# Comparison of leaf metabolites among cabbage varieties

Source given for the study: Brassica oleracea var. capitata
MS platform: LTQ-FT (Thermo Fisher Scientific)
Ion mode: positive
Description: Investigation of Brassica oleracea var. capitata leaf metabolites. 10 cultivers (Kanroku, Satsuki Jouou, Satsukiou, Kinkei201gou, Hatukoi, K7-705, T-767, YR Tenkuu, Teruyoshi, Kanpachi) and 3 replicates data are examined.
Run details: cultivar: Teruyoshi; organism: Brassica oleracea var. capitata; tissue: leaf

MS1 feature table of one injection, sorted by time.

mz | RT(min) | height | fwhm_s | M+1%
143.118 | 22.66 | 9.2e3 | 73 | -
811.440 | 22.66 | 8.5e3 | 43 | -
310.061 | 22.69 | 1.4e4 | 8 | -
496.146 | 22.73 | 2.4e4 | 10 | -
493.117 | 22.73 | 1.6e4 | 32 | -
810.452 | 22.73 | 9.2e3 | 165 | 84
498.111 | 22.73 | 8.8e3 | 8 | -
378.017 | 22.73 | 5.2e3 | 38 | -
551.351 | 22.79 | 2.1e4 | 20 | -
812.419 | 22.83 | 1.3e4 | 56 | -
540.939 | 22.86 | 6.3e3 | 10 | -
411.138 | 22.91 | 3.7e4 | 6 | -
324.207 | 22.91 | 1.1e4 | 49 | -
223.534 | 22.91 | 9.6e3 | 12 | -
306.086 | 22.91 | 5.5e3 | 12 | -
351.155 | 22.94 | 2.3e4 | 13 | -
962.959 | 22.94 | 2.2e4 | 7 | 89
500.177 | 22.94 | 2.2e4 | 7 | -
683.124 | 22.94 | 2.0e4 | 10 | -
382.029 | 22.94 | 1.7e4 | 21 | -
633.168 | 22.94 | 1.5e4 | 11 | -
1123.600 | 22.94 | 1.0e4 | 62 | -
628.189 | 22.97 | 3.7e4 | 12 | -
716.229 | 22.97 | 3.6e4 | 7 | -
320.112 | 22.97 | 3.0e4 | 8 | -
628.202 | 22.97 | 3.0e4 | 12 | -
914.318 | 22.97 | 2.1e4 | 11 | -
681.128 | 22.97 | 1.7e4 | 13 | -
394.110 | 22.97 | 1.5e4 | 13 | -
394.102 | 22.97 | 1.4e4 | 8 | -
309.997 | 22.97 | 1.1e4 | 66 | -
496.103 | 22.97 | 9.9e3 | 22 | -
1123.748 | 22.97 | 7.3e3 | 16 | -
411.128 | 22.99 | 1.5e4 | 8 | -
914.348 | 22.99 | 1.1e4 | 13 | -
198.185 | 22.99 | 8.4e3 | 10 | -
811.875 | 22.99 | 7.7e3 | 21 | -
142.097 | 23.02 | 8.9e3 | 33 | -
1102.622 | 23.02 | 7.1e3 | 32 | -
380.037 | 23.05 | 1.6e4 | 20 | -
355.150 | 23.08 | 3.4e4 | 14 | -
1124.598 | 23.13 | 9.0e3 | 33 | -
195.088 | 23.20 | 1.1e4 | 29 | -
470.356 | 23.24 | 2.6e4 | 115 | -
382.029 | 23.27 | 2.2e4 | 22 | -
1119.766 | 23.27 | 7.3e3 | 35 | -
336.106 | 23.31 | 2.8e4 | 15 | -
381.035 | 23.31 | 2.5e4 | 53 | -
493.117 | 23.31 | 1.5e4 | 64 | -
469.339 | 23.35 | 1.1e4 | 47 | -
1101.763 | 23.35 | 6.8e3 | 21 | -
353.131 | 23.39 | 3.4e4 | 11 | -
944.381 | 23.39 | 2.7e4 | 11 | 48
249.206 | 23.39 | 1.5e4 | 13 | -
224.185 | 23.42 | 2.0e4 | 13 | -
713.135 | 23.42 | 1.6e4 | 8 | -
408.071 | 23.42 | 1.4e4 | 8 | -
376.021 | 23.42 | 5.4e3 | 41 | -
198.185 | 23.45 | 1.4e4 | 29 | -
540.594 | 23.45 | 9.9e3 | 14 | -
541.281 | 23.52 | 1.9e4 | 41 | -
811.875 | 23.52 | 6.9e3 | 44 | -
309.997 | 23.58 | 1.1e4 | 26 | -
385.160 | 23.61 | 1.0e4 | 22 | -
379.043 | 23.61 | 9.9e3 | 24 | -
378.017 | 23.61 | 9.4e3 | 26 | -
267.236 | 23.61 | 8.3e3 | 42 | -
142.097 | 23.65 | 1.2e4 | 11 | -
249.206 | 23.68 | 1.9e4 | 9 | -
224.185 | 23.68 | 1.8e4 | 28 | -
380.038 | 23.68 | 1.2e4 | 9 | -
609.234 | 23.68 | 8.3e3 | 52 | -
470.342 | 23.68 | 6.6e3 | 12 | -
1120.649 | 23.68 | 4.3e3 | 12 | -
1146.752 | 23.72 | 2.5e4 | 70 | -
811.400 | 23.76 | 2.5e4 | 119 | -
309.997 | 23.76 | 1.2e4 | 16 | -
613.211 | 23.76 | 1.1e4 | 22 | -
381.035 | 23.85 | 2.8e4 | 18 | -
1104.703 | 23.85 | 9.2e3 | 28 | -
198.185 | 23.85 | 9.2e3 | 23 | -
382.029 | 23.88 | 2.0e4 | 48 | -
324.206 | 23.88 | 8.1e3 | 18 | -
470.356 | 23.92 | 2.6e4 | 20 | -
249.206 | 23.92 | 2.1e4 | 26 | -
726.359 | 23.92 | 1.8e4 | 38 | -
223.533 | 23.92 | 9.4e3 | 32 | -
834.909 | 23.92 | 8.7e3 | 9 | -
381.035 | 23.99 | 2.3e4 | 10 | -
377.046 | 23.99 | 7.4e3 | 46 | -
611.276 | 24.05 | 5.2e3 | 16 | -
1013.333 | 24.08 | 3.1e4 | 11 | -
531.170 | 24.08 | 3.0e4 | 16 | -
772.265 | 24.08 | 2.5e4 | 12 | -
422.083 | 24.08 | 1.6e4 | 10 | -
266.227 | 24.08 | 1.2e4 | 24 | -
1132.737 | 24.12 | 1.1e4 | 44 | 72
1102.622 | 24.12 | 9.0e3 | 146 | -
810.954 | 24.12 | 8.5e3 | 53 | -
1123.718 | 24.15 | 6.6e3 | 40 | -
224.185 | 24.19 | 2.1e4 | 32 | -
143.118 | 24.19 | 8.2e3 | 37 | -
391.284 | 24.23 | 1.0e4 | 14 | -
324.207 | 24.23 | 8.2e3 | 28 | -
294.263 | 24.35 | 6.9e3 | 18 | -
834.909 | 24.35 | 6.6e3 | 12 | -
207.159 | 24.35 | 5.2e3 | 24 | -
249.206 | 24.39 | 1.5e4 | 32 | -
195.087 | 24.39 | 1.1e4 | 62 | -
223.533 | 24.39 | 7.4e3 | 25 | -
382.029 | 24.42 | 2.0e4 | 43 | -
1147.754 | 24.42 | 1.9e4 | 66 | -
308.000 | 24.46 | 1.6e4 | 131 | -
380.037 | 24.46 | 1.3e4 | 14 | -
818.395 | 24.46 | 9.1e3 | 14 | -
834.406 | 24.46 | 8.2e3 | 17 | -
198.185 | 24.51 | 1.2e4 | 32 | -
611.214 | 24.51 | 6.7e3 | 19 | -
178.035 | 24.55 | 1.2e4 | 10 | -
223.536 | 24.55 | 7.6e3 | 15 | -
1119.767 | 24.55 | 6.0e3 | 23 | -
198.185 | 24.58 | 8.5e3 | 19 | -
810.436 | 24.61 | 1.9e4 | 437 | -
142.097 | 24.65 | 1.1e4 | 55 | -
178.033 | 24.68 | 1.0e4 | 13 | -
391.284 | 24.73 | 9.8e3 | 19 | -
810.954 | 24.73 | 8.2e3 | 20 | -
1104.706 | 24.73 | 7.3e3 | 23 | -
249.206 | 24.76 | 1.5e4 | 19 | -
195.087 | 24.80 | 1.1e4 | 51 | -
609.235 | 24.80 | 6.8e3 | 67 | -
1101.762 | 24.83 | 7.5e3 | 27 | -
308.000 | 24.87 | 1.6e4 | 30 | -
377.032 | 24.91 | 1.5e4 | 278 | -
381.035 | 24.96 | 2.8e4 | 14 | -
812.418 | 24.96 | 1.3e4 | 27 | -
223.535 | 24.96 | 1.2e4 | 28 | -
249.206 | 25.07 | 1.9e4 | 12 | -
1102.549 | 25.10 | 4.9e3 | 18 | -
381.035 | 25.14 | 2.6e4 | 30 | -
382.029 | 25.14 | 2.1e4 | 28 | -
198.185 | 25.19 | 1.0e4 | 46 | -
249.206 | 25.23 | 1.9e4 | 16 | -
493.116 | 25.23 | 1.2e4 | 40 | -
224.185 | 25.26 | 2.2e4 | 40 | -
541.281 | 25.33 | 3.2e4 | 21 | -
540.604 | 25.33 | 1.4e4 | 16 | -
309.997 | 25.33 | 1.3e4 | 54 | -
540.593 | 25.37 | 8.5e3 | 129 | -
235.173 | 25.37 | 6.2e3 | 64 | -
381.027 | 25.37 | 5.8e3 | 16 | -
224.182 | 25.37 | 5.5e3 | 21 | -
610.273 | 25.42 | 2.1e4 | 127 | -
382.029 | 25.46 | 2.1e4 | 17 | -
267.236 | 25.46 | 1.0e4 | 14 | -
948.312 | 25.57 | 2.1e4 | 12 | -
294.263 | 25.57 | 9.5e3 | 42 | -
540.928 | 25.57 | 7.2e3 | 28 | -
737.228 | 25.61 | 2.6e4 | 16 | -
308.000 | 25.61 | 1.3e4 | 18 | -
391.284 | 25.61 | 9.9e3 | 28 | -
610.210 | 25.66 | 2.1e4 | 45 | -
470.356 | 25.69 | 2.8e4 | 121 | -
249.206 | 25.69 | 1.6e4 | 26 | -
142.097 | 25.73 | 1.1e4 | 48 | -
612.288 | 25.73 | 1.1e4 | 30 | -
324.207 | 25.73 | 8.9e3 | 18 | -
1133.743 | 25.77 | 1.0e4 | 14 | -
811.877 | 25.77 | 9.6e3 | 97 | -
236.185 | 25.77 | 6.6e3 | 24 | -
381.035 | 25.80 | 2.9e4 | 30 | -
810.954 | 25.80 | 9.5e3 | 56 | -
1123.719 | 25.80 | 7.7e3 | 18 | -
726.325 | 25.84 | 6.7e3 | 26 | -
199.029 | 25.89 | 1.4e4 | 42 | -
540.938 | 25.89 | 1.2e4 | 19 | -
241.074 | 25.89 | 7.3e3 | 17 | -
378.017 | 25.89 | 7.1e3 | 24 | -
379.043 | 25.89 | 5.5e3 | 18 | -
308.000 | 25.96 | 1.4e4 | 19 | -
611.276 | 25.96 | 7.6e3 | 19 | -
610.295 | 26.00 | 1.4e4 | 36 | -
198.185 | 26.00 | 1.1e4 | 42 | -
493.116 | 26.00 | 1.0e4 | 22 | -
1104.706 | 26.00 | 8.8e3 | 26 | -
143.118 | 26.00 | 8.0e3 | 33 | -
811.440 | 26.00 | 7.9e3 | 17 | -
611.263 | 26.00 | 7.2e3 | 30 | -
249.206 | 26.04 | 1.8e4 | 18 | -
811.901 | 26.04 | 1.5e4 | 24 | -
551.351 | 26.13 | 2.6e4 | 40 | -
239.211 | 26.13 | 8.8e3 | 37 | -
1132.737 | 26.16 | 1.2e4 | 101 | -
382.029 | 26.20 | 2.2e4 | 51 | -
470.356 | 26.36 | 2.8e4 | 24 | -
1126.687 | 26.36 | 1.1e4 | 18 | -
282.279 | 26.39 | 6.3e3 | 17 | -
224.185 | 26.43 | 3.1e4 | 20 | -
381.035 | 26.43 | 2.8e4 | 35 | -
541.279 | 26.43 | 2.5e4 | 12 | -
